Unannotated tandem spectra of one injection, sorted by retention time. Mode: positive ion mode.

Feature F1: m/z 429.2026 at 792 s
```
[61.0399,7]
[184.0740,5]
[209.0787,4]
[265.1038,3]
[357.2041,4]
[375.2128,15]
[391.2104,6]
[393.2240,42]
[411.1888,4]
[429.2004,100]
```

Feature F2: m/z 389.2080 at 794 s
```
[137.0589,5]
[151.1118,10]
[184.0732,14]
[191.1429,5]
[203.1076,5]
[299.2010,5]
[315.1967,6]
[351.2134,27]
[353.2284,100]
[371.1529,6]
```

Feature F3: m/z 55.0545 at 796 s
```
[51.0233,3]
[53.0025,19]
[53.0389,37]
[55.0545,100]
```

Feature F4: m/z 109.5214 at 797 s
```
[67.0543,2]
[72.9370,3]
[77.9985,5]
[86.0063,3]
[87.0040,100]
[90.9476,3]
[96.0092,23]
```

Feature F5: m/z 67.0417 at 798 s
```
[53.0025,40]
[53.5460,25]
[65.0386,100]
[65.3150,25]
```

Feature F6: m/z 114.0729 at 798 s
```
[72.9371,100]
[73.0468,4]
[90.9476,63]
[91.0572,14]
[108.9582,15]
```

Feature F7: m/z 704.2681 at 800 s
```
[86.0962,4]
[104.1068,25]
[184.0731,100]
[563.1806,3]
[645.1699,3]
[704.2665,13]
```

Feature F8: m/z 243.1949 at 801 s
```
[54.9446,35]
[57.0701,42]
[81.0701,60]
[85.0647,100]
[100.1057,41]
[109.1013,64]
[147.1163,59]
[184.0730,83]
[189.1644,75]
[223.8228,49]
```

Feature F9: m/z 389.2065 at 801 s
```
[92.0808,5]
[110.0342,3]
[151.1119,3]
[184.0736,12]
[231.2622,3]
[317.2094,4]
[333.2011,3]
[351.2135,9]
[353.2291,100]
[389.2062,51]
```

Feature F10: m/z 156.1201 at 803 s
```
[72.9371,14]
[73.9374,6]
[77.0416,10]
[90.9476,10]
[105.0729,100]
[113.9635,17]
[114.9656,18]
[131.9741,12]
[132.9760,14]
[133.1042,34]
```

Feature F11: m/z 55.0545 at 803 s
```
[50.0157,1]
[51.0232,1]
[53.0025,19]
[53.0389,36]
[55.0545,100]
```

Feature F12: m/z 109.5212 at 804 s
```
[72.9370,3]
[77.9984,4]
[86.0063,4]
[87.0040,100]
[90.9475,3]
[96.0092,29]
```

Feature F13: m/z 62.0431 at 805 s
```
[53.6293,4]
[62.0432,100]
```

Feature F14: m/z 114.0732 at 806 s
```
[72.9371,100]
[73.0467,4]
[90.9476,62]
[91.0572,14]
[108.9582,15]
```

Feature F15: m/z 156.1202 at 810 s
```
[72.9371,11]
[77.0417,9]
[90.9476,7]
[93.0366,6]
[105.0730,100]
[113.9636,14]
[114.9661,10]
[131.9741,8]
[132.9762,9]
[133.1042,37]
```

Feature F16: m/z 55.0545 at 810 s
```
[51.0233,1]
[53.0025,18]
[53.0389,36]
[55.0545,100]
```

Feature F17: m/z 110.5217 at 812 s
```
[72.9370,4]
[77.9986,5]
[87.0040,100]
[88.0041,23]
[90.9475,3]
[96.0092,22]
[97.0095,26]
[106.0147,3]
[108.0275,3]
[108.9582,2]
```

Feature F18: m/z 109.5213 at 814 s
```
[67.0543,5]
[72.9370,3]
[77.9985,4]
[86.0062,3]
[87.0040,100]
[90.9475,3]
[96.0092,28]
```

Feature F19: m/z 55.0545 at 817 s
```
[52.9055,2]
[53.0025,19]
[53.0389,37]
[55.0545,100]
```

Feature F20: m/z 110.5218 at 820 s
```
[55.0545,3]
[69.0699,4]
[72.9370,4]
[77.9985,4]
[87.0039,100]
[88.0041,29]
[90.9476,3]
[96.0092,22]
[97.0094,34]
[106.0148,3]
```

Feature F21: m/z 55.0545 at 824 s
```
[51.0231,3]
[53.0026,21]
[53.0389,39]
[55.0545,100]
```

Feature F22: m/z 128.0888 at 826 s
```
[59.0314,7]
[62.9898,12]
[75.0261,7]
[77.0416,97]
[81.0002,17]
[82.0650,6]
[93.0366,35]
[96.9951,6]
[105.0729,100]
[128.0889,8]
```

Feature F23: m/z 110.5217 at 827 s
```
[72.9370,4]
[77.9986,5]
[87.0040,100]
[88.0041,45]
[90.9476,3]
[96.0092,23]
[97.0095,49]
[106.0147,6]
[108.0274,3]
[108.9584,2]
```

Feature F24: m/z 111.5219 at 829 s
```
[69.0699,4]
[70.9418,7]
[88.0041,81]
[88.9523,6]
[89.0018,63]
[97.0094,100]
[98.0071,71]
[106.0146,13]
[107.0124,9]
[109.0276,6]
```

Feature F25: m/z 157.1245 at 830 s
```
[74.9375,23]
[92.9479,14]
[95.0853,4]
[105.0729,20]
[106.0724,19]
[106.0770,9]
[115.9639,100]
[133.1043,4]
[133.9745,48]
[134.1070,11]
```

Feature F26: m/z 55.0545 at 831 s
```
[51.0231,1]
[53.0025,17]
[53.0389,36]
[55.0545,100]
```

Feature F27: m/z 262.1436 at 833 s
```
[92.0798,2]
[159.1748,1]
[246.7553,1]
[262.1433,100]
```

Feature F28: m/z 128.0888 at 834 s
```
[59.0313,7]
[62.9898,11]
[75.0259,6]
[77.0416,100]
[79.0209,5]
[81.0001,14]
[93.0365,35]
[96.9950,5]
[105.0729,98]
[128.0889,7]
```

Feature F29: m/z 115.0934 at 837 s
```
[59.0314,7]
[62.9899,12]
[74.0964,8]
[75.0259,6]
[77.0416,100]
[79.0209,5]
[81.0002,15]
[93.0366,35]
[96.9952,6]
[105.0730,27]
```

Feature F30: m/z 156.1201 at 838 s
```
[77.0416,11]
[87.0623,3]
[93.0366,5]
[105.0729,100]
[121.0681,3]
[123.0834,4]
[128.0887,2]
[133.1042,35]
```

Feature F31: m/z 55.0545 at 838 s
```
[53.0025,18]
[53.0388,31]
[55.0545,100]
```

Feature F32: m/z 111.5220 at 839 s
```
[57.9350,4]
[70.0650,6]
[70.9418,4]
[88.0041,88]
[89.0018,66]
[97.0094,100]
[98.0071,79]
[106.0147,13]
[107.0124,7]
[109.0276,6]
```

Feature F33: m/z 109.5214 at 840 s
```
[72.9369,3]
[77.9985,5]
[86.0063,3]
[87.0039,100]
[90.9475,2]
[96.0092,21]
```

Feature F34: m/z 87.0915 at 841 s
```
[59.0607,5]
[70.0652,41]
[72.0761,27]
[87.0916,100]
```

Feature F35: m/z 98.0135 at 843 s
```
[51.0626,5]
[55.9347,5]
[56.9425,44]
[70.0652,7]
[72.9371,67]
[86.0059,6]
[87.0041,100]
[90.9476,38]
[96.0093,25]
```

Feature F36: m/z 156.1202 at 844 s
```
[72.9371,25]
[77.0416,16]
[90.9476,18]
[91.9480,12]
[105.0729,100]
[113.9633,27]
[114.9650,33]
[131.9742,18]
[132.9768,24]
[133.1041,42]
```

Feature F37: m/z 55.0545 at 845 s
```
[52.1624,10]
[52.8508,11]
[53.0025,24]
[53.0389,41]
[55.0545,100]
```

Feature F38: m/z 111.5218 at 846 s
```
[57.9351,4]
[70.0651,10]
[70.9419,3]
[88.0041,71]
[89.0018,51]
[97.0095,100]
[98.0072,62]
[106.0147,12]
[107.0126,9]
[109.0279,5]
```

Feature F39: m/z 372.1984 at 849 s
```
[74.0600,3]
[101.1336,3]
[173.0529,3]
[184.0733,12]
[198.8452,3]
[336.2219,100]
[336.2626,5]
[372.1985,70]
```

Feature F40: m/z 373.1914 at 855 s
```
[62.0342,4]
[89.9150,6]
[335.2189,100]
[337.2305,12]
[373.1930,62]
```

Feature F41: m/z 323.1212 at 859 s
```
[62.9819,100]
[75.9267,2]
[92.0821,6]
[110.0598,2]
[122.8884,3]
[210.9971,20]
[315.0886,2]
[323.1225,85]
```

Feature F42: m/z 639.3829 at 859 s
```
[62.9819,15]
[210.9975,2]
[323.1223,100]
[361.2319,46]
```

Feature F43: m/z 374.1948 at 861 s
```
[61.0809,2]
[219.9901,4]
[220.9924,3]
[252.0898,3]
[278.2191,5]
[296.2303,16]
[329.0756,3]
[336.2218,100]
[338.2307,6]
[374.1957,98]
```

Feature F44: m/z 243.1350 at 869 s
```
[201.2045,6]
[202.2069,21]
[243.1353,100]
```

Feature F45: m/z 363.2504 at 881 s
```
[184.0729,13]
[260.2137,36]
[261.8877,6]
[275.9680,7]
[363.2502,100]
```

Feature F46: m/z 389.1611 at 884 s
```
[71.0826,3]
[92.0774,7]
[92.0830,8]
[244.2778,4]
[317.2078,68]
[353.1848,13]
[371.9030,4]
[389.1613,100]
```

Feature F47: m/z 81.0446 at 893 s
```
[53.0389,22]
[54.0341,100]
[54.0424,13]
[79.0542,89]
[81.0452,76]
```

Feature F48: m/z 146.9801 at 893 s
```
[64.9274,13]
[91.0539,3]
[105.0698,4]
[105.9536,5]
[119.0855,6]
[123.9642,100]
[146.9800,4]
```

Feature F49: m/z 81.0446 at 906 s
```
[53.0388,17]
[54.0342,100]
[59.0326,7]
[79.0544,42]
[81.0451,58]
```

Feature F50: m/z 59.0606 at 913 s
```
[51.0204,4]
[59.0606,100]
```

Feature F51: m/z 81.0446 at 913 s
```
[53.0388,8]
[54.0342,100]
[79.0542,45]
[81.0451,56]
```

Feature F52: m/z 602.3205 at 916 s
```
[86.0961,5]
[104.1068,69]
[124.9998,2]
[184.0731,100]
[258.1094,2]
[522.3571,3]
[584.3096,5]
[602.3199,31]
```

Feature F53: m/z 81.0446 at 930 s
```
[53.0387,11]
[54.0341,100]
[79.0541,29]
```

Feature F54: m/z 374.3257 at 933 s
```
[184.0729,100]
[256.1931,88]
[295.1097,82]
```

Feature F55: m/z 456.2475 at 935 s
```
[55.9911,4]
[67.0544,6]
[69.0699,5]
[184.0736,10]
[193.8567,6]
[245.2249,4]
[339.2896,22]
[361.2704,100]
[438.3751,6]
[456.2487,87]
```

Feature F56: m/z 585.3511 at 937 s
```
[61.0413,6]
[184.0733,5]
[211.0944,7]
[229.1418,3]
[251.1258,4]
[321.2394,16]
[361.2703,7]
[531.3636,4]
[549.3753,100]
[585.3474,31]
```

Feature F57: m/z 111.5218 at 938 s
```
[57.9350,4]
[70.0651,2]
[78.9988,2]
[88.0041,80]
[89.0018,59]
[97.0095,100]
[98.0071,66]
[106.0147,13]
[107.0124,9]
[109.0275,5]
```

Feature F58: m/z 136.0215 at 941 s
```
[67.0105,1]
[91.0542,2]
[94.0655,1]
[95.0601,2]
[109.0759,2]
[119.0603,1]
[136.0215,100]
```

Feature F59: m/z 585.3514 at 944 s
```
[61.0414,5]
[184.0723,2]
[211.0939,9]
[251.1235,3]
[321.2388,15]
[361.2709,7]
[531.3635,3]
[549.3752,100]
[585.3491,30]
```

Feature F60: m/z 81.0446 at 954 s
```
[53.0389,9]
[54.0341,100]
[79.0542,15]
[81.0451,70]
```

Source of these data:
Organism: Homo sapiens
Run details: material: serum (reference material SRM 971); method: LC-MS/MS positive, data-dependent MS2 setting IE2
Title: Metabolomic Profiling of Biological Reference Materials using a Multi-Platform High Resolution Mass Spectrometric Approach
Accession: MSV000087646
